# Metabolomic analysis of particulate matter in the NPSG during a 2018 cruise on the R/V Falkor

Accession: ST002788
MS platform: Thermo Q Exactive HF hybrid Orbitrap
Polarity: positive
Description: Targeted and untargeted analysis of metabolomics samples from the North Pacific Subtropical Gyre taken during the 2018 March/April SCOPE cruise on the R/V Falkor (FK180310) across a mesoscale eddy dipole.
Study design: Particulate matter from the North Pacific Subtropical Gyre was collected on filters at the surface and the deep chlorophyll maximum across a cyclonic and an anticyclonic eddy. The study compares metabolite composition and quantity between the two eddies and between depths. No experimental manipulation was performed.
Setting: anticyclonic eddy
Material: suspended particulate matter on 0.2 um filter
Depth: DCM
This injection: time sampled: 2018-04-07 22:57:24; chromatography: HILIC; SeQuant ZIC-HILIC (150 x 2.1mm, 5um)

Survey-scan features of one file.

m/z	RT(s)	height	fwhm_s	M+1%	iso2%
60.058	520	4.3e4	12	-	-
294.885	520	3.9e4	30	-	-
201.011	520	3.9e4	9	-	-
343.005	521	5.9e4	58	-	-
216.021	521	4.9e4	15	-	-
105.045	521	3.8e4	14	-	-
722.016	522	6.2e4	53	-	-
735.042	522	5.2e4	23	-	-
736.040	522	4.4e4	25	-	-
167.958	522	4.3e4	8	-	-
208.984	527	4.9e4	20	-	-
149.063	527	4.1e4	6	-	-
134.081	528	2.3e5	17	-	-
718.021	528	1.2e5	59	-	-
368.496	528	5.3e4	19	-	-
264.144	528	4.4e4	9	-	-
145.061	529	1.1e5	16	-	-
174.011	530	4.7e4	13	-	-
391.284	530	4.2e4	16	-	-
72.081	531	1.9e5	17	-	-
129.139	531	5.9e4	8	-	-
237.148	531	4.5e4	5	-	-
158.118	532	6.5e4	58	-	-
266.160	532	4.3e4	6	-	-
720.019	533	9.1e4	57	-	-
346.222	533	4.3e4	5	-	-
147.100	533	1.8e5	18	-	-
85.077	534	4.3e4	16	-	-
90.055	535	9.3e4	25	-	-
96.045	535	4.0e4	19	-	-
227.302	535	3.8e4	5	-	-
290.269	536	5.5e4	26	-	-
215.093	537	5.3e4	41	-	-
145.001	537	3.9e4	16	-	-
716.025	538	9.6e4	70	-	-
144.113	538	5.3e4	10	-	-
196.067	538	4.3e4	36	-	-
237.149	538	4.2e4	6	-	-
225.207	538	3.8e4	7	-	-
185.034	539	4.9e4	24	-	-
525.558	540	5.8e4	14	-	-
141.067	540	4.3e4	33	-	-
299.909	540	4.0e4	23	-	-
189.123	541	7.7e4	16	-	-
165.051	541	6.2e4	8	-	-
605.562	541	5.6e4	5	-	-
105.045	541	4.4e4	13	-	-
75.094	543	9.6e4	5	-	-
548.066	544	8.3e4	43	-	-
227.301	544	4.5e4	9	-	-
116.071	544	4.1e4	11	-	-
441.010	545	5.9e4	24	-	-
738.569	545	5.1e4	13	-	-
192.123	546	1.8e5	16	-	-
160.108	546	8.3e4	6	-	-
823.066	546	7.7e4	34	-	-
343.042	546	6.6e4	25	-	-
306.191	546	4.7e4	5	-	-
119.086	546	4.6e4	15	-	-
507.045	546	4.6e4	25	-	-
171.065	546	4.0e4	5	-	-
872.574	547	7.2e4	30	-	-
115.123	548	2.1e5	9	-	-
98.060	548	4.0e4	10	-	-
175.108	549	1.8e5	12	-	-
452.045	549	1.5e5	49	-	-
195.069	549	7.5e4	11	-	-
550.562	550	7.9e4	31	-	-
200.002	550	7.3e4	68	-	-
607.559	550	4.7e4	26	-	-
291.038	550	3.9e4	6	-	-
708.074	551	1.8e5	36	-	-
416.556	551	1.5e5	26	-	-
359.508	551	8.8e4	53	-	-
474.552	551	8.0e4	27	-	-
577.562	551	5.9e4	17	-	-
602.067	551	4.8e4	27	-	-
145.061	551	3.8e4	6	-	-
111.039	552	2.1e5	56	-	-
230.047	552	1.1e5	55	-	-
358.510	552	7.9e4	30	-	-
361.505	552	5.2e4	23	-	-
714.565	553	2.1e5	26	-	-
122.071	553	1.5e5	9	-	-
88.064	553	1.3e5	75	-	-
558.051	553	1.3e5	32	-	-
469.560	553	4.3e4	24	-	-
140.082	553	3.9e4	17	-	-
116.107	554	1.9e5	6	-	-
397.044	554	1.5e5	48	-	-
500.054	554	1.2e5	27	-	-
105.104	554	9.0e4	5	-	-
524.559	554	7.0e4	15	-	-
876.567	554	5.8e4	20	-	-
183.160	554	5.3e4	15	-	-
286.044	554	5.1e4	18	-	-
148.061	554	4.9e4	5	-	-
613.051	554	4.9e4	14	-	-
604.064	554	2.8e5	28	-	-
60.082	554	8.6e4	5	-	-
